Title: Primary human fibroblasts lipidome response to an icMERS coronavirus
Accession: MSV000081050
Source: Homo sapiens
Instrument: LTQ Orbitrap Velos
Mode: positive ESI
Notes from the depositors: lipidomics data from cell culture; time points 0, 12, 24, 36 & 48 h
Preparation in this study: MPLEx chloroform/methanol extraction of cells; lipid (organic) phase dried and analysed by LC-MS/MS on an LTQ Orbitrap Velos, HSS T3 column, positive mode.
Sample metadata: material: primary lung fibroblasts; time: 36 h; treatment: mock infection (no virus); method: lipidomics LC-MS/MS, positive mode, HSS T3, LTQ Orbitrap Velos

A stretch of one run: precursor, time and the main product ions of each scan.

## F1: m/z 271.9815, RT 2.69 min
90.0963	100
254.2383	54
255.1795	45
142.8597	42
226.1965	21
156.1059	18
174.1723	12
169.0315	8
234.9505	8
208.2058	8
98.1111	7
236.0041	7
158.0121	6
170.1470	6

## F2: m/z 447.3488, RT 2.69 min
430.2490	100
429.3978	56
431.1295	35
402.4295	21
289.1269	20
141.1543	14
307.2786	10
391.2591	9
438.6818	8
349.0945	7
404.2737	6
389.3872	6
415.3235	6
387.2830	6

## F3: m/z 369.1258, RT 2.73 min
162.0389	100
219.0597	42
160.0431	32
337.1039	27
161.0470	17
222.0384	17
218.0681	9
217.0647	9
176.0711	7
208.0976	7
116.0709	7
236.0532	7
116.0333	6
234.0591	6

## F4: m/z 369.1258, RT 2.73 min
161.9943	100
159.9919	44
160.9957	30
337.1736	23
208.0769	20
209.0602	6
234.0316	6
210.0718	5
336.1750	4
115.9564	3

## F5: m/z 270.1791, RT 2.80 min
252.1612	100
234.1455	35
206.1592	15
224.2708	12
210.2133	12
208.1808	7
190.1198	7
136.0827	6
253.1738	5
180.0726	4
182.1917	4
137.0430	3
152.1245	3
192.1784	3

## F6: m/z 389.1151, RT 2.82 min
311.1496	100
372.2599	27
371.1801	21
326.2702	10
344.2613	9
343.2668	6
230.1384	5
325.2700	5
345.2384	4
333.1997	4

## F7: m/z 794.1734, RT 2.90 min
429.1097	100
720.1966	44
350.1550	18
587.9783	15
716.1727	14
428.1219	7
544.1815	7
749.5458	5
775.5476	5
719.0382	4
717.5890	4
777.5665	3
608.7002	3
641.2745	3

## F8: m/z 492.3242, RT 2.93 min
475.3030	100
474.3447	25
447.3818	14
429.3195	6
411.2349	3
436.3357	3
418.2709	3

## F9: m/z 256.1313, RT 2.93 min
174.1493	100
256.1318	15
156.1387	13

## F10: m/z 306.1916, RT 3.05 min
288.1743	100
243.1982	98
289.2128	82
232.1636	70
97.0459	43
143.0802	41
261.2200	39
115.0322	38
125.0339	33
251.1465	28
225.1604	24
169.0861	22
271.1384	14
181.2334	10

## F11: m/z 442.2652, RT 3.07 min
424.2634	100
397.2788	37
379.2173	29
433.4605	28
425.2686	27
368.2816	16
112.9464	8
410.1875	7
98.9785	7
361.2444	7
345.1895	7
337.2534	7
407.4738	5
339.2945	5

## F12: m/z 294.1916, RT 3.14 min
276.1421	100
231.0757	89
122.9836	49
220.1857	42
101.0030	41
181.0506	37
121.0967	19
277.1577	15
131.0893	11
99.0777	9
230.1829	7
97.0106	5
113.0790	4
249.1981	3

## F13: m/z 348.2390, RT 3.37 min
285.2460	100
330.2794	100
209.0077	61
167.1266	54
316.2123	51
331.2924	50
251.2892	34
216.1071	33
185.0386	28
217.2699	27
113.0013	25
322.0088	22
211.1214	22
340.3504	21

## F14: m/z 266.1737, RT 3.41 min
248.2338	100
209.1808	90
179.1577	60
249.2929	58
207.0749	54
234.2362	41
191.0515	39
230.9131	27
220.1529	27
192.1589	27
196.0560	17
239.1811	17
193.2123	15
169.1263	15

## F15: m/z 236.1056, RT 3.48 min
236.1054	100
178.0632	59
219.1026	34
97.0886	24
179.1071	6
150.0319	3
177.0551	3
138.1281	3

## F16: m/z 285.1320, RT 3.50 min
285.1311	100
164.9213	43
243.1758	20
211.0938	19
197.0774	17
123.0411	16
222.9702	15
128.9544	12
226.9070	11
137.0594	9
252.9697	9
123.0841	8
102.0549	8
242.8839	8

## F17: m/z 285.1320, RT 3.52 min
267.2008	100
240.2305	33
111.1290	28
211.1710	28
197.1337	27
239.2834	24
225.2354	14
221.1819	14
177.1715	14
243.3083	13
252.2650	10
151.9544	10
271.2478	9
185.2127	9

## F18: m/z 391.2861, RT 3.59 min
148.9676	100
279.1178	94
113.0900	27
166.9823	11
261.1443	9
71.0932	7

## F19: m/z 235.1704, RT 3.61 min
179.1074	100
219.0449	75
218.0625	26
189.1986	25
136.8818	20
178.0226	16
173.0082	11
193.1830	11
117.9982	10
153.0789	5

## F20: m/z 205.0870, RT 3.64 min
163.0186	100
149.0600	56
145.0083	36
164.9215	27
188.0705	21
163.0385	14
167.9791	9
100.8581	9
162.8428	8

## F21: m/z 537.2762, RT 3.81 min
520.3019	100
504.2230	33
282.1210	26
406.2566	21
519.4140	16
528.2892	7
529.1366	6
391.2161	6
494.4041	6
281.1082	6
477.3746	5
463.2698	5
505.1778	5
372.2312	5

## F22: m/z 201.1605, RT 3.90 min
73.9947	100
138.0489	87
156.1289	79
183.1800	74
171.1913	64
168.0682	36
184.1231	28
102.0385	17
153.1572	16
145.1062	13
123.0390	13
58.0580	11
112.9482	8
144.1447	7

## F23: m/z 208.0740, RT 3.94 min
180.1276	100
126.0761	29
190.1825	21
173.0841	3
148.1864	3

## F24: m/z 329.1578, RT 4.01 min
255.0789	100
197.0462	37
136.9793	28
183.0541	23
195.0967	19
181.0968	19
122.9339	11
252.9523	9
269.1446	8
238.9930	7
311.2733	6
251.0204	5
237.1541	4
165.0114	4

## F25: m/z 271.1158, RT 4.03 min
197.0320	100
138.9542	31
137.0105	21
171.0122	20
113.0454	20
225.1668	17
253.2093	15
254.3006	15
123.0508	12
211.1650	10
125.0194	7
169.0648	7
181.0529	7
239.1576	7

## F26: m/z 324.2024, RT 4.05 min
140.1439	100
267.1192	61
186.9879	41
230.0614	36
128.1468	33

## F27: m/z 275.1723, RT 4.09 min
258.0643	100
257.2289	28
230.1942	19
240.1321	12
229.2199	11
185.1780	9
217.1802	8
247.1707	8
162.1786	6
216.1567	6
221.1677	6
204.9931	5
215.0966	4
156.9838	4

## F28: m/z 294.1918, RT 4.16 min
231.0916	100
276.2884	94
101.0532	55
123.0542	46
181.1573	38
249.1800	34
220.1230	34
277.1265	27
121.0787	16
131.1067	16
99.0385	14
213.1754	10
97.0696	9
236.1624	9

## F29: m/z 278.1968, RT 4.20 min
215.0279	100
260.1308	17
181.1128	13
261.1839	7
137.0962	4
192.1747	3
243.1384	3

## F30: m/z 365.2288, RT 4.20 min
307.2690	100
284.8707	90
344.7526	85
141.0400	73
177.1278	72
275.1333	67
182.0054	67
227.8606	66
111.9446	63
92.0490	63

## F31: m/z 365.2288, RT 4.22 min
347.3414	100
305.3469	33
329.3672	26
115.0850	21
348.3651	17
263.2745	14
302.2591	13
156.1649	13
181.1856	12
194.0871	12
252.3074	12
123.0286	12
333.2128	11
95.0754	10

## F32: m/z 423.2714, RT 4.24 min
405.2401	100
347.2256	45
365.3167	29
258.2935	20
414.9836	15
406.3507	15
360.1306	14
302.2860	14
329.1734	13
377.2983	12
378.3489	10
289.1786	9
391.3657	9
242.1418	9

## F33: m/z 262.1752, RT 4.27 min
217.1657	100
245.1947	35
97.0917	19
227.2261	15
244.2311	15
109.0718	8
111.0519	8
127.0958	7
95.0532	6
183.0564	5
234.1468	5
143.0791	4
131.1272	4
199.2304	4

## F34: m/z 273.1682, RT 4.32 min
256.1086	100
255.1360	83
240.9960	25
213.1532	25
138.9724	16
237.1420	15
227.8603	10
215.1022	10
223.2317	10
138.1011	10
227.1095	9
167.1250	9
97.1360	9
226.2697	8

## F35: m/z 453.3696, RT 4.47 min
435.4293	100
210.2068	71
227.2018	33
244.1716	30
226.1891	23
436.4060	21
417.4334	10
418.3824	5
209.2309	4
208.1495	4

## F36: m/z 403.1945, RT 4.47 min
403.1988	100
255.1208	80
197.0791	77
123.0419	56
329.1586	52
137.0577	49
181.0840	44
195.0997	43
211.0944	27
271.1157	26
183.0632	26
197.1154	19
237.1111	11
139.0731	10

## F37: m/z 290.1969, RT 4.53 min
272.9232	100
226.9615	61
171.0952	56
127.0537	44
216.1173	39
185.0668	32
245.1610	23
209.1320	22
99.0738	14
169.0800	14
112.9473	10
137.0833	10
255.2099	9
155.0078	9

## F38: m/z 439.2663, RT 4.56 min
421.4143	100
381.1674	59
379.2264	48
394.3004	42
422.2354	29
213.1498	27
305.2925	24
207.1107	24
153.1562	22
430.8798	22
367.2201	21
365.2055	21
307.1786	18
383.2477	17

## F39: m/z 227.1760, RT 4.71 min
209.0826	100
169.1034	35
167.0944	18
99.0606	12
191.1663	12
140.0725	12
210.0951	10
181.1250	7
185.1279	6
127.0858	6
123.1543	6
137.0544	5
155.1637	5
121.1511	3

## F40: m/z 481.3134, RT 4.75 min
405.2185	100
387.3230	72
423.2588	63
369.2610	53
156.9759	51
463.3232	50
436.3452	28
353.2639	27
437.3362	21
215.0810	16
123.0430	15
421.4272	11
351.2158	9
181.0354	9

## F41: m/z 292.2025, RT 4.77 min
247.2006	100
275.1756	66
274.1172	54
229.1622	41
209.2370	31
257.2099	20
264.2574	16
232.1930	13
218.1295	12
187.1633	11
168.9515	10
233.1809	9
179.0968	8
192.9381	7

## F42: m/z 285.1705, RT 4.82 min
239.1646	100
285.1672	75
183.0655	50
165.0912	50
151.0756	48
151.1485	48
267.1595	44
137.0601	42
160.9768	28
121.1013	25
211.1696	25
123.0807	24
197.0808	23
107.0857	22

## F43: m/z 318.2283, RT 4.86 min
255.0804	100
301.0857	53
273.1258	37
300.1021	24
137.0498	21
283.0974	19
179.0139	17
98.9734	15
123.0602	14
113.0643	14
157.0326	9
177.0469	9
94.9824	9
155.1001	9

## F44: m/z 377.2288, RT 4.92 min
359.2920	100
314.3240	65
332.3119	51
360.3827	29
317.2111	29
319.3640	20
198.1486	20
271.2189	18
179.0933	16
303.2904	14
135.0799	14
345.2726	13
342.3186	13
324.1224	12

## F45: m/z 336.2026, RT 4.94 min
318.2311	100
262.1768	32
123.0290	27
273.1528	24
319.2480	21
85.0662	16
220.1334	12
101.0922	12
99.0741	9
300.3282	9
239.2449	8
213.1108	8
218.1191	8
95.0044	7

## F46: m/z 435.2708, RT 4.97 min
417.3331	100
389.2892	71
390.3172	65
372.4166	49
351.1587	47
377.3077	40
375.2289	38
327.2197	20
323.1513	19
359.3203	17
379.3303	16
303.1253	16
403.3929	15
391.0421	14

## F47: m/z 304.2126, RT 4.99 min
259.0889	100
287.1344	73
286.1880	42
241.1707	12
269.2012	11
122.9881	11
99.1151	10
137.1814	10
127.0002	9
272.2087	5
183.0865	5
110.9705	4
165.0748	4
141.0564	4

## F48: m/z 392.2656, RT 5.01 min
329.2380	100
374.2369	56
295.2117	44
113.0268	43
122.9966	37
280.2022	35
99.0606	32
375.1875	26
97.0876	25
148.9715	25
311.1792	24
149.9868	21
157.0383	21
95.0889	16

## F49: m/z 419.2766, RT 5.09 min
363.2416	100
401.1593	95
402.2296	74
374.1942	71
292.2085	68
345.2322	52
327.2451	50
271.1422	39
387.2828	38
293.1774	37
275.2186	36
127.0150	32
374.9366	28
255.1200	24

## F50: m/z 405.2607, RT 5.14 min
304.2393	100
388.3130	65
387.3756	63
342.3421	49
347.3340	41
345.1128	35
369.4157	25
397.0125	25
328.3403	22
315.2679	17
125.9566	17
223.2271	16
292.2336	14
331.2274	14

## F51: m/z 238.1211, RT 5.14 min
156.1386	100
238.1209	77
180.0789	19
98.0964	12

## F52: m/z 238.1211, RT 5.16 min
156.1201	100
180.1299	27
220.2028	21
221.2064	6

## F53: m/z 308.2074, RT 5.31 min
291.2373	100
262.8820	29
290.1799	26
101.0996	17
99.1167	14
135.0424	14
203.1169	10
235.1529	7
155.1780	7
250.1053	6
221.2246	6
251.1696	6
273.1884	5
266.2662	5

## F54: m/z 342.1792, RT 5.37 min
297.2357	100
324.3014	39
325.2935	33
298.2110	27
279.1402	24
306.2496	17
295.3419	11
310.1506	9
236.1655	9
226.1652	9
152.1854	8
244.1870	7
123.1671	7
263.1819	7

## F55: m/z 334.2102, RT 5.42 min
316.3203	100
251.2021	33
113.0256	28
317.2054	19
271.2822	16
289.2583	15
171.1950	13
293.2060	10
260.2263	10
187.1449	10
101.0584	9
111.1221	7
202.2493	6
148.9974	5

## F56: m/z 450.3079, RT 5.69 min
392.2992	100
432.4142	92
387.3456	66
405.3107	61
433.3593	42
123.0974	37
391.4447	27
395.2241	24
374.3346	22
139.0302	22
353.3832	18
292.3314	17
112.9892	17
394.2267	17

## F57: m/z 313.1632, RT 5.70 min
313.1611	100
197.0789	49
239.1262	27
137.0579	23
123.0418	21
167.0685	9
225.1462	8
165.0889	7
181.0843	5
271.1683	5
197.1145	5
195.0999	5
253.1418	4
183.1005	3

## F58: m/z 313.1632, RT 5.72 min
295.2980	100
239.0585	58
197.1365	55
253.1128	42
136.9590	41
167.0306	26
277.2599	25
225.2310	23
183.1526	19
123.0583	18
255.1803	18
181.1279	17
267.2560	15
154.9654	13

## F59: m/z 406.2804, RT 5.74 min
344.1980	100
362.2427	15
305.1675	13
323.1823	10
372.2283	10
334.2159	6
304.2006	6
148.8544	5
123.0789	5
378.3940	5
242.9532	5
257.9247	5
304.1646	5
186.9153	4

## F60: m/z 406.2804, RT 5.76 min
362.3177	100
390.2458	47
389.2603	43
372.3284	22
305.1546	20
292.3087	16
344.2639	15
347.2875	9
334.2823	9
332.3291	5
349.3159	5
333.3093	4
304.1708	4
277.0940	4

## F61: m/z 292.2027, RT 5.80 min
274.2335	100
209.0788	78
275.1140	26
247.1587	26
218.2041	13
210.0569	10
113.0658	10
202.7582	8
232.1739	7
194.1207	7
261.0485	7
141.0910	5
149.0492	5
248.1772	5

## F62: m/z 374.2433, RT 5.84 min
311.1607	100
356.2280	98
357.2581	82
329.3091	55
291.1559	54
314.2385	45
122.9251	31
339.1519	30
300.1109	23
295.1943	23
290.3108	22
207.0252	21
137.0260	19
239.9531	17

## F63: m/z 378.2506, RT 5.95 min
292.1944	100
360.2513	74
361.2459	13
304.2368	8
122.8953	4
244.2322	4
99.0126	4

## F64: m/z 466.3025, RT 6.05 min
449.2562	100
448.3477	35
421.3418	22
408.4047	17
419.3503	10
403.1643	9
381.2785	8
369.3652	7
431.4317	7
393.4094	6
123.1134	5
409.2541	3
415.2971	3
420.1830	3

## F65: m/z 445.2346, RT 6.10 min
429.1461	100
427.2912	31
329.2377	22
371.2434	19
255.2666	17
239.1512	15
385.2903	12
387.3086	11
253.2654	9
436.7564	9
341.2244	8
411.3110	7
195.0805	7
295.3149	7

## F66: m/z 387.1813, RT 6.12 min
105.0052	100
281.1354	47
126.9587	16
263.0963	12
265.1376	10
118.9848	7
233.1001	6
369.2729	5
145.0245	5
97.0286	4
245.1024	3
136.9971	3

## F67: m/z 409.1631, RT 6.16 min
392.2760	100
292.1546	39
293.1852	26
391.4144	17
364.2035	13
333.3328	10
332.3080	10
349.2090	7
363.2613	6
361.3595	3
360.3784	3

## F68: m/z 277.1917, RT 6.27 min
259.1367	100
203.1398	24
217.1279	22
205.0835	19
221.1853	17
231.1943	17
219.1178	16
149.0443	13
235.0738	9
155.0263	7
241.3060	7
146.1464	7
215.1786	5
245.0819	5

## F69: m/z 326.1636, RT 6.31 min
308.2568	100
281.0955	97
243.1079	58
309.2147	58
219.0789	36
250.9717	25
181.1745	15
294.2053	14
266.0815	12
291.2411	11
311.1701	11
267.2332	10
293.2886	10
252.1945	10

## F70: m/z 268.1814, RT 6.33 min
250.1314	100
194.1706	31
208.2671	22
251.1508	17
121.0229	13
136.0371	12
222.2582	9
226.1938	6
233.2787	5
109.0833	5
212.2019	5
122.0006	5
156.1305	4
170.1423	4

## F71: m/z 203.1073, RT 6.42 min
185.1628	100
74.0745	79
175.0893	65
155.1470	58
161.0557	49
142.9835	33
140.1301	16
147.0603	16
176.1129	11
133.0390	10
117.0446	9
150.0228	7
157.1521	7
170.0685	6

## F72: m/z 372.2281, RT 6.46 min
327.2162	100
288.1712	86
354.3231	42
355.2251	41
187.1372	24
309.2238	16
326.2010	13
289.2259	8
269.3261	7
227.1795	7
312.3543	7
270.2211	5
314.2579	4
225.0973	3

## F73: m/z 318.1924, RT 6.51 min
301.1089	100
300.2069	55
170.9987	40
112.9590	34
237.1699	21
123.0521	21
83.0285	18
167.0755	17
99.0806	14
97.0049	13
126.9937	13
125.0779	13
169.1712	12
251.2115	10

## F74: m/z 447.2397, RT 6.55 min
181.0242	100
289.1051	91
402.2395	57
447.2354	12
169.0364	6
311.0875	6
384.2378	6
129.9303	6
225.0667	5
259.2169	5
134.0827	5
216.1235	5
399.7783	5
413.2022	4

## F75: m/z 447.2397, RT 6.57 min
289.0631	100
402.2189	36
431.1196	23
389.3383	22
429.1977	20
141.0731	17
181.0609	12
376.2603	10
430.2712	10
311.1473	7
360.2957	6
307.2017	6
348.3991	5
388.2863	5

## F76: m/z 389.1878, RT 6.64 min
105.0699	100
106.0733	54
333.1930	29
107.0766	12

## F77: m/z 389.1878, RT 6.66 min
105.0009	100
106.0176	63
333.2339	59
283.1257	49
282.1395	32
371.3743	19
265.1327	18
107.0303	15
126.9701	13
128.0204	12
267.1068	10
235.1617	9
281.1274	9
264.1633	9

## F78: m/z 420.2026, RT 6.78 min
403.2124	100
402.2748	33
375.2497	24
318.2075	10
374.3068	7
364.3114	6
343.1668	6
220.0652	6
362.2291	5
123.0458	5
307.1974	4
283.0512	4
388.4633	4
357.2923	4

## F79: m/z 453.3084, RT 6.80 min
435.4156	100
210.1417	66
408.3124	38
227.2005	28
436.4282	23
244.2797	23
390.3060	21
226.1476	21
417.4966	7
372.3171	5
395.1952	5
418.4573	4

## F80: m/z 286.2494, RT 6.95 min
269.2243	100
268.1469	73
165.1296	11
229.2432	9
168.1465	9
251.2225	9
258.1093	9
271.1042	9
226.1161	9
272.2959	7
196.0844	6
161.0482	6
244.0539	6
181.0097	5

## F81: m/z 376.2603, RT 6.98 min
376.2606	100
293.1635	24
358.2147	22
302.1760	13
209.0605	2
292.1868	2
313.2146	2
359.1655	1

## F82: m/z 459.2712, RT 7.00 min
403.2506	100
441.3577	46
399.1045	27
442.1430	19
401.2478	19
427.4333	16
357.3305	15
309.1712	15
360.4215	14
400.0121	11
369.2845	10
413.2649	10
340.2542	10
287.0975	9

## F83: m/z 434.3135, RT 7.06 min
389.2162	100
388.2229	43
376.2927	22
371.2729	7
387.2932	6
392.3196	4

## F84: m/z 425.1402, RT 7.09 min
379.3925	100
408.4283	82
210.1245	66
407.2906	63
380.3577	45
289.2251	44
365.3204	35
378.2662	26
216.2253	22
367.2952	15
277.1456	15
271.1331	12
215.1540	11
416.1901	10

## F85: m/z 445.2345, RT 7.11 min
429.2047	100
427.3818	13
428.3737	11
313.3408	9
359.2928	8
377.3049	8
323.9834	8
281.2796	6
355.1745	6
348.7732	6
311.3861	6
197.1467	6
342.3533	5
387.0479	5

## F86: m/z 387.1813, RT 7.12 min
105.0020	100
281.0765	49
263.0280	17
126.9309	17
265.0506	11
118.9301	7
233.0136	6
144.9310	5
245.0071	5
369.1746	4
96.9599	4

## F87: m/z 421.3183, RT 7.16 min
377.2639	100
376.2610	11

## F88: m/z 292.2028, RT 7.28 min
209.1093	100
274.2435	51
275.2225	51
210.1271	28
219.1796	12
233.1690	7
260.2185	7
236.1827	6
217.2678	5
232.0702	4
255.2923	4
194.0940	4
249.1114	4
247.1768	4

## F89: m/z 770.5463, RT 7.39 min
395.2714	100
752.5009	60
394.3910	48
735.5469	47
753.6335	36
761.6072	35
726.6539	33
455.9607	33
643.2086	24
732.3187	24
563.8161	23
665.2826	21
688.3241	21
734.9459	20

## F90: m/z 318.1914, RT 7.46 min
113.0599	100
145.0067	4
120.1502	4
155.8880	4

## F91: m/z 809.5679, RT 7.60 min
434.3453	100
724.0585	53
433.4255	40
689.6851	33
751.6925	28
791.4855	25
801.5868	23
490.2355	22
219.1240	19
607.1181	19
400.2664	18
773.5051	17
622.6909	16
792.4438	16
